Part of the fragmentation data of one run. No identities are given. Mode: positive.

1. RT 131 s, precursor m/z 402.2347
(84.0451, 26)
(86.0946, 16)
(102.0559, 12)
(119.0487, 6)
(129.1036, 6)
(131.1181, 18)
(144.0650, 100)
(145.0619, 7)
(152.1079, 7)
(155.0807, 17)
(161.0908, 17)
(173.0911, 7)
(187.1020, 9)
(195.0748, 6)
(208.0955, 9)
(217.0583, 8)
(225.1263, 10)
(254.1140, 16)
(255.0990, 15)
(256.0966, 7)
(271.1387, 17)
(272.1205, 6)

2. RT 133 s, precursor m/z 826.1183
(188.0699, 55)
(189.0732, 7)
(205.0967, 35)
(206.1006, 7)
(621.8954, 3)
(621.9334, 4)
(622.0297, 100)
(623.0363, 14)

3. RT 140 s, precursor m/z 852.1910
(86.0942, 2)
(185.1631, 6)
(229.1535, 23)
(230.1605, 3)
(231.1695, 100)
(232.1720, 14)
(233.1737, 3)
(622.0258, 53)
(623.0268, 8)

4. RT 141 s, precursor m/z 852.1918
(116.0694, 7)
(132.1017, 3)
(185.1617, 3)
(213.1545, 3)
(229.1543, 14)
(230.1595, 5)
(231.1696, 100)
(232.1742, 14)
(622.0322, 39)
(623.0323, 4)

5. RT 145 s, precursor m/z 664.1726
(152.1068, 9)
(177.0349, 23)
(184.0948, 18)
(231.0413, 12)
(259.1081, 10)
(261.1248, 27)
(288.0654, 13)
(293.0995, 38)
(437.1520, 100)
(438.1528, 13)
(439.1653, 10)
(491.1597, 10)
(535.1351, 14)
(548.1793, 14)
(549.1860, 14)
(566.1968, 62)
(567.1740, 11)
(567.2087, 22)
(568.2019, 10)
(589.1478, 9)
(622.0295, 21)
(664.1747, 17)

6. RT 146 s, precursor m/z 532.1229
(84.0466, 9)
(101.0697, 12)
(129.1053, 23)
(156.0865, 13)
(162.0199, 36)
(169.0922, 12)
(179.0421, 100)
(182.0884, 9)
(183.0279, 26)
(185.1620, 12)
(187.1061, 12)
(197.1357, 10)
(212.1036, 11)
(224.0553, 9)
(225.0389, 65)
(226.0402, 9)
(229.0984, 9)
(233.0596, 16)
(291.0667, 10)
(308.0880, 15)
(332.1071, 9)
(386.2227, 9)

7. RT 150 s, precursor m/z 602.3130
(101.0694, 14)
(129.1041, 11)
(141.1028, 22)
(157.0960, 12)
(169.0992, 43)
(185.0921, 44)
(186.0948, 13)
(187.1084, 32)
(191.1004, 21)
(216.0997, 10)
(221.0968, 12)
(228.0982, 12)
(228.1342, 34)
(244.1317, 13)
(256.1306, 13)
(270.1465, 24)
(288.1226, 12)
(288.1554, 100)
(289.1618, 10)
(297.1598, 10)
(315.1638, 30)
(375.1891, 17)

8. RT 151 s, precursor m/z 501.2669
(86.0941, 12)
(129.1012, 9)
(141.1029, 16)
(157.0972, 31)
(169.0946, 8)
(171.0715, 12)
(183.1054, 14)
(185.0888, 19)
(185.1183, 7)
(187.1054, 100)
(188.1031, 8)
(200.1434, 10)
(201.1242, 10)
(202.0792, 13)
(211.1020, 9)
(213.0885, 12)
(216.0912, 9)
(228.1371, 31)
(254.1063, 12)
(274.1363, 20)
(275.1424, 7)
(286.1767, 14)

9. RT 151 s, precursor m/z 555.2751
(127.0425, 8)
(150.0917, 28)
(180.1048, 18)
(182.1178, 39)
(183.1216, 8)
(210.1136, 19)
(216.1192, 36)
(231.1648, 31)
(232.1761, 11)
(240.1228, 13)
(259.1050, 9)
(263.1723, 13)
(308.1661, 9)
(309.1780, 100)
(310.1812, 24)
(321.1761, 13)
(339.1958, 41)
(340.1891, 9)
(357.1992, 33)
(358.2033, 9)
(375.2080, 27)
(376.2110, 8)

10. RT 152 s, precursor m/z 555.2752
(128.0635, 10)
(150.0907, 20)
(154.0874, 9)
(159.0837, 11)
(182.1180, 46)
(198.1102, 11)
(210.1141, 16)
(216.1241, 39)
(231.1700, 38)
(258.1308, 8)
(263.1700, 10)
(291.1669, 17)
(309.1803, 100)
(310.1854, 19)
(311.1875, 11)
(321.1746, 10)
(339.1922, 51)
(340.1964, 16)
(357.2046, 57)
(375.2158, 33)
(376.2185, 12)
(378.1734, 15)

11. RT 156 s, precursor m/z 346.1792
(84.0447, 5)
(86.0977, 8)
(91.0540, 25)
(92.0557, 4)
(107.0492, 11)
(110.0727, 9)
(112.0858, 4)
(115.0894, 5)
(116.0694, 4)
(118.0618, 4)
(119.0494, 29)
(120.0523, 6)
(120.0809, 7)
(123.0435, 8)
(129.0961, 4)
(136.0757, 100)
(137.0779, 17)
(144.0672, 10)
(150.0563, 4)
(162.0646, 4)
(176.0873, 6)
(182.0779, 4)

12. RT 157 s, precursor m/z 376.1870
(84.0451, 22)
(84.0808, 13)
(86.0957, 28)
(98.0579, 23)
(103.0597, 12)
(110.0704, 34)
(115.0862, 10)
(116.0695, 14)
(120.0767, 12)
(129.1026, 16)
(130.0517, 14)
(136.0773, 38)
(144.0613, 14)
(164.0826, 12)
(167.0820, 10)
(167.1187, 10)
(182.0817, 13)
(195.0763, 14)
(201.1301, 10)
(231.0392, 11)
(279.1008, 14)
(279.1326, 100)

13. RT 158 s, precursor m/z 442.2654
(86.0960, 13)
(87.0491, 4)
(104.0477, 6)
(120.0805, 4)
(129.0999, 5)
(133.0652, 11)
(136.0764, 7)
(165.1225, 3)
(169.0955, 3)
(169.1345, 100)
(170.1347, 8)
(173.1244, 3)
(185.1708, 7)
(196.0603, 4)
(197.1294, 33)
(198.1283, 6)
(201.1266, 4)
(212.0953, 3)
(229.1149, 6)
(240.1404, 4)
(246.1475, 7)
(271.1419, 4)

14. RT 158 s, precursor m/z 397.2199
(84.0818, 9)
(86.0965, 10)
(110.0718, 11)
(120.0798, 21)
(129.1021, 39)
(136.0742, 38)
(167.0844, 10)
(169.0951, 10)
(185.0599, 9)
(185.1643, 15)
(186.1208, 9)
(187.1077, 100)
(188.1095, 15)
(196.0683, 11)
(198.0578, 9)
(214.1191, 10)
(231.1073, 14)
(244.1281, 13)
(249.1245, 26)
(296.1244, 9)
(313.1652, 9)
(395.2210, 12)

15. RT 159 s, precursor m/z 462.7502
(86.0961, 28)
(101.0704, 16)
(110.0706, 53)
(129.1055, 25)
(131.1179, 38)
(136.0772, 17)
(141.1051, 16)
(148.0571, 16)
(156.0764, 100)
(171.1462, 15)
(173.1304, 30)
(175.1165, 15)
(187.1446, 17)
(201.1250, 41)
(203.1177, 22)
(208.0953, 20)
(212.1038, 19)
(227.1112, 53)
(240.0987, 27)
(242.1547, 23)
(261.1485, 16)
(427.2321, 20)

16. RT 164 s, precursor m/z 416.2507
(86.0956, 18)
(110.0661, 10)
(119.0497, 29)
(120.0790, 10)
(130.0532, 12)
(136.0759, 100)
(141.1017, 10)
(143.1191, 17)
(155.0844, 11)
(156.0774, 17)
(167.0773, 13)
(171.1120, 26)
(175.1183, 12)
(178.0857, 16)
(183.1198, 11)
(187.1024, 11)
(198.1094, 10)
(199.1086, 14)
(200.1399, 33)
(209.0934, 12)
(225.1693, 17)
(356.1868, 13)

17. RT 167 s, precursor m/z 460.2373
(84.0450, 14)
(84.0820, 21)
(101.0708, 12)
(102.0536, 35)
(104.0538, 24)
(129.0667, 24)
(129.0997, 47)
(130.0534, 14)
(136.0751, 15)
(155.0795, 24)
(171.1152, 13)
(173.0882, 18)
(183.1493, 14)
(187.1423, 15)
(196.1429, 19)
(197.1301, 34)
(201.0881, 22)
(214.1554, 42)
(215.1393, 100)
(242.1465, 13)
(258.1052, 26)
(295.1319, 19)

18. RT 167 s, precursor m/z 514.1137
(101.0724, 7)
(104.0510, 7)
(105.0664, 8)
(129.0668, 16)
(129.1015, 7)
(136.0756, 17)
(162.0220, 13)
(173.0931, 9)
(175.1149, 9)
(179.0425, 10)
(181.0606, 7)
(183.1496, 7)
(187.1004, 7)
(189.0716, 7)
(196.0621, 7)
(198.0890, 10)
(201.1217, 11)
(207.0296, 100)
(208.0338, 13)
(216.0973, 11)
(217.1016, 7)
(400.2357, 7)

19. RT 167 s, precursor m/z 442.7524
(117.1029, 53)
(120.0798, 11)
(129.1035, 21)
(132.0994, 12)
(169.0967, 70)
(170.1018, 11)
(175.1079, 10)
(183.1151, 12)
(185.1249, 19)
(194.0820, 23)
(200.1382, 27)
(211.1074, 44)
(216.0971, 13)
(219.1357, 14)
(228.1348, 100)
(229.1469, 10)
(282.1785, 25)
(312.1502, 20)
(315.1694, 18)
(329.1823, 25)
(353.2198, 10)
(428.2577, 10)

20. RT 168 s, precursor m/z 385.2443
(84.0448, 4)
(84.0786, 6)
(86.0958, 15)
(110.0723, 12)
(115.0879, 5)
(116.0720, 6)
(120.0808, 12)
(129.1028, 7)
(141.1024, 50)
(142.1053, 14)
(143.1169, 5)
(156.0754, 6)
(158.0927, 4)
(169.0979, 45)
(170.1013, 6)
(175.1074, 14)
(183.1489, 100)
(184.1510, 11)
(185.1615, 11)
(211.1072, 4)
(211.1455, 10)
(215.1363, 7)

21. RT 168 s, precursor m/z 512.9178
(101.0723, 16)
(129.1057, 15)
(136.0732, 23)
(141.1011, 15)
(169.0981, 13)
(181.0656, 14)
(183.1511, 13)
(185.1248, 13)
(185.1663, 19)
(187.1055, 21)
(198.0878, 23)
(199.0699, 15)
(201.1197, 26)
(207.0273, 98)
(215.1054, 16)
(215.1423, 27)
(216.0968, 100)
(217.0806, 16)
(229.1546, 82)
(312.1639, 13)
(400.2285, 15)
(403.7091, 15)

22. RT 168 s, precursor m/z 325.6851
(86.0958, 23)
(110.0702, 17)
(112.0891, 13)
(115.0845, 10)
(120.0818, 10)
(121.0809, 10)
(136.0755, 100)
(147.0789, 10)
(157.1050, 13)
(167.0827, 9)
(173.1314, 10)
(175.1184, 14)
(182.0760, 10)
(183.1464, 24)
(207.1156, 16)
(213.1187, 31)
(225.1701, 10)
(226.1246, 11)
(229.1554, 10)
(239.1527, 13)
(240.1308, 11)
(303.1487, 21)

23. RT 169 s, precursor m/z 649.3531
(86.0957, 14)
(101.0714, 12)
(130.0491, 30)
(147.0770, 100)
(183.0769, 14)
(200.1013, 43)
(240.1014, 14)
(242.1486, 23)
(257.1227, 53)
(258.1093, 67)
(259.1076, 16)
(275.1342, 80)
(276.1372, 10)
(314.1436, 25)
(371.1943, 20)
(388.2190, 24)
(516.2767, 12)
(576.3268, 10)
(583.3319, 14)
(646.3301, 10)
(647.3154, 28)
(649.3539, 25)

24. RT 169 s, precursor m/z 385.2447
(84.0438, 8)
(84.0818, 18)
(86.0955, 15)
(102.0571, 8)
(110.0706, 20)
(112.0739, 10)
(112.0888, 8)
(116.0680, 16)
(119.0487, 11)
(136.0769, 12)
(138.0738, 7)
(141.1005, 37)
(144.0634, 7)
(156.0758, 6)
(173.1277, 9)
(183.1481, 100)
(184.1504, 15)
(185.0880, 10)
(185.1590, 15)
(211.1402, 8)
(212.1463, 8)
(271.1562, 8)

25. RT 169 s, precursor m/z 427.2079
(110.0706, 34)
(120.0814, 55)
(129.1019, 42)
(141.1008, 33)
(147.0742, 20)
(150.0913, 60)
(153.0636, 17)
(157.0560, 20)
(175.1075, 15)
(180.1056, 20)
(182.1203, 31)
(198.1066, 43)
(199.1106, 16)
(206.0997, 22)
(210.1092, 14)
(212.0735, 17)
(216.1236, 100)
(217.1235, 22)
(251.1262, 19)
(292.1207, 21)
(343.1669, 38)
(355.1658, 16)

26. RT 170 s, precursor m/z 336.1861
(110.0703, 38)
(115.0813, 7)
(119.0519, 8)
(120.0812, 100)
(129.1020, 15)
(136.0739, 17)
(137.0625, 8)
(141.1016, 34)
(143.1182, 7)
(156.0760, 67)
(157.0793, 7)
(169.0964, 17)
(175.1134, 9)
(176.1063, 41)
(179.0709, 17)
(186.0894, 12)
(196.0962, 19)
(199.1064, 9)
(209.1373, 7)
(219.1476, 10)
(255.1445, 10)
(270.1425, 8)

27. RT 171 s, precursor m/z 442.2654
(110.0704, 6)
(120.0814, 6)
(127.0872, 6)
(129.1045, 17)
(136.0773, 12)
(141.1033, 6)
(156.0773, 8)
(169.1327, 16)
(173.1319, 7)
(183.1137, 13)
(187.1077, 7)
(197.1300, 7)
(200.1416, 6)
(203.1213, 5)
(213.1205, 10)
(215.1377, 100)
(216.0964, 16)
(216.1403, 13)
(228.1353, 6)
(233.0865, 7)
(295.1276, 7)
(329.1877, 5)

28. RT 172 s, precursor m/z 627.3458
(110.0715, 16)
(161.0895, 14)
(169.0968, 43)
(171.1469, 18)
(183.1100, 15)
(185.1291, 21)
(197.1273, 26)
(199.1385, 18)
(200.1404, 25)
(211.1437, 15)
(212.1034, 31)
(228.1322, 39)
(256.1626, 20)
(258.1454, 100)
(259.1530, 16)
(277.1209, 14)
(316.1772, 16)
(354.1748, 14)
(370.2111, 18)
(372.1941, 14)
(624.0355, 16)
(627.3535, 15)

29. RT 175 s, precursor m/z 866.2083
(86.0963, 9)
(199.1798, 2)
(245.1866, 100)
(246.1895, 11)
(247.1668, 3)
(622.0279, 18)
(623.0327, 5)
(624.0280, 2)

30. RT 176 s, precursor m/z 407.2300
(86.0955, 10)
(96.0432, 10)
(110.0691, 6)
(120.0809, 21)
(126.0584, 7)
(128.1075, 10)
(130.0504, 12)
(136.0755, 14)
(147.0775, 7)
(159.0949, 7)
(164.1067, 41)
(168.1017, 12)
(194.1154, 12)
(196.1325, 12)
(210.1133, 7)
(212.1268, 44)
(230.1379, 100)
(231.1367, 6)
(245.1840, 6)
(323.1963, 23)
(353.2049, 6)
(371.2160, 9)

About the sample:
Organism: Mus musculus
Mass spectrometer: maXis
Treatment: gavage of Glycocholic acid
Material: stomach
Health: healthy
Background: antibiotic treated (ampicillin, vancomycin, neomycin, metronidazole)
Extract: methanol-water (7:3)
Method: C18 reverse phase, ESI positive, maXis Impact HD
Project: Antibiotic Mice All Tissue
